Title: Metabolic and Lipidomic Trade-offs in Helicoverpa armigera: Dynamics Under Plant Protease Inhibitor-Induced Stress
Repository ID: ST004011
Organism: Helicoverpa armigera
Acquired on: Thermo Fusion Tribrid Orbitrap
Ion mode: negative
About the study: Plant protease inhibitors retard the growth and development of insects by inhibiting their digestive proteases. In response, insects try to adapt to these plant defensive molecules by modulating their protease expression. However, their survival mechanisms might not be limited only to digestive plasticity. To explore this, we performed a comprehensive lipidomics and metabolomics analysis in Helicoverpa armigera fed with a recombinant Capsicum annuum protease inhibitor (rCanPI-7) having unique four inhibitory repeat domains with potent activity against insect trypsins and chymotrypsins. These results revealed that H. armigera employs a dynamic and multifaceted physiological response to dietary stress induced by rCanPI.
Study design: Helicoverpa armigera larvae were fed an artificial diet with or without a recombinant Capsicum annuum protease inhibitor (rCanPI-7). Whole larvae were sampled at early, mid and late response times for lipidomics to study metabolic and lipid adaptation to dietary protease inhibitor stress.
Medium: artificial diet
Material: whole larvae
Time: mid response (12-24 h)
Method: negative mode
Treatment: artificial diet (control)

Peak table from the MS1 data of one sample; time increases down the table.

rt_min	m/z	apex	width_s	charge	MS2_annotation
0.07	336.8589	2.3e5	7	-
0.07	540.8214	1.5e5	9	-
0.07	326.8301	1.1e5	7	-
0.07	618.7643	7.7e4	7	-
0.10	326.9034	1.7e5	17	-
0.10	258.9161	8.7e4	13	1
0.13	394.8908	3.6e5	21	-
0.39	384.9354	1.8e5	23	-
0.46	588.8980	1.2e5	19	1
0.47	520.9104	1.5e5	20	1
0.47	446.9060	8.4e4	19	1
0.48	452.9229	2.0e5	20	1
0.48	378.9185	9.0e4	20	-
0.49	316.9479	1.8e5	23	-
0.49	514.8935	8.8e4	18	1
0.55	391.1021	6.9e5	4	-
0.55	279.0395	4.6e5	6	-
0.55	377.0864	3.9e5	6	-
0.55	393.0991	2.2e5	4	-
0.55	553.1555	1.5e5	6	-
0.55	281.0366	1.5e5	6	-
0.55	337.0782	1.5e5	6	-	C12H17O11-
0.55	307.0675	1.1e5	6	-
0.55	539.1397	8.1e4	6	-
0.58	351.0674	2.0e6	6	1
0.58	376.0894	2.0e6	6	1
0.58	441.0064	1.8e6	6	1
0.58	401.1311	1.5e6	8	1
0.58	350.0735	9.9e5	6	-
0.58	387.1154	5.5e5	8	1
0.58	256.0599	3.2e5	6	-
0.58	347.9965	2.9e5	6	-
0.58	563.1846	2.8e5	9	1
0.58	549.1689	2.3e5	9	1
0.58	341.1098	1.8e5	8	1
0.58	355.1259	1.6e5	8	-
0.58	365.0651	1.4e5	6	-
0.58	360.7142	1.3e5	7	-
0.58	362.7145	1.2e5	7	-
0.58	393.0603	1.0e5	10	1
0.58	325.0572	8.4e4	6	-
0.58	475.1108	7.9e4	10	-
0.61	427.0873	1.4e7	7	1
0.61	302.1019	1.7e6	9	1	C9H21NO8P-
0.61	443.0819	9.7e5	7	1
0.61	357.0574	7.1e5	5	-
0.61	431.1201	4.7e5	7	1
0.61	442.1369	4.5e5	9	1
0.61	334.0765	4.4e5	7	-
0.61	293.0499	4.0e5	7	-
0.61	242.0806	3.4e5	7	-	C7H17NO6P-
0.61	417.1053	2.9e5	7	-
0.61	521.1529	2.3e5	10	1	C21H29O15-
0.61	292.0731	1.9e5	7	-
0.61	308.0761	1.4e5	7	-
0.61	267.0742	1.4e5	8	-
0.61	447.1157	1.3e5	7	-
0.61	402.1658	1.2e5	7	-
0.61	491.1424	1.1e5	9	1
0.61	499.1353	9.5e4	7	-
0.61	254.0000	8.3e4	5	-
0.61	475.1474	8.2e4	10	1
0.61	282.0851	7.8e4	10	-
0.61	377.1363	7.6e4	11	1
0.64	329.0887	2.5e6	13	1
0.64	432.1522	1.7e6	9	1
0.64	459.1636	9.1e5	9	1
0.64	359.0941	4.2e5	9	1
0.64	264.0288	3.7e5	7	-
0.64	359.0902	3.1e5	9	1
0.64	359.0869	2.4e5	11	1
0.64	461.1318	2.3e5	9	-
0.64	386.0635	1.9e5	7	-
0.64	485.0932	1.7e5	7	1
0.64	289.0686	1.6e5	9	-
0.64	318.1179	1.5e5	7	-
0.64	243.0629	1.5e5	9	1
0.64	229.0239	1.5e5	7	-
0.64	413.0502	1.4e5	9	-
0.64	325.1263	1.1e5	7	-
0.64	266.0890	1.1e5	9	-
0.64	471.0776	1.0e5	7	-
0.64	478.1407	9.2e4	11	1
0.64	312.9856	9.2e4	7	-
0.64	359.0831	8.4e4	13	1
0.64	298.1153	8.1e4	5	-
0.67	359.0998	2.9e7	11	1
0.67	478.1735	4.9e5	7	1
0.67	418.1368	4.7e5	11	1
0.67	444.1890	4.4e5	7	1
0.67	313.0939	4.1e5	11	1
0.67	443.0614	3.9e5	9	1
0.67	296.8832	1.5e5	7	-
0.67	436.1261	1.4e5	9	1
0.67	352.1164	1.2e5	11	-
0.67	299.0449	1.2e5	9	1
0.67	527.0232	1.2e5	7	-
0.67	287.0448	9.6e4	7	-
0.67	269.0886	9.5e4	9	-
0.67	396.9474	9.5e4	7	-
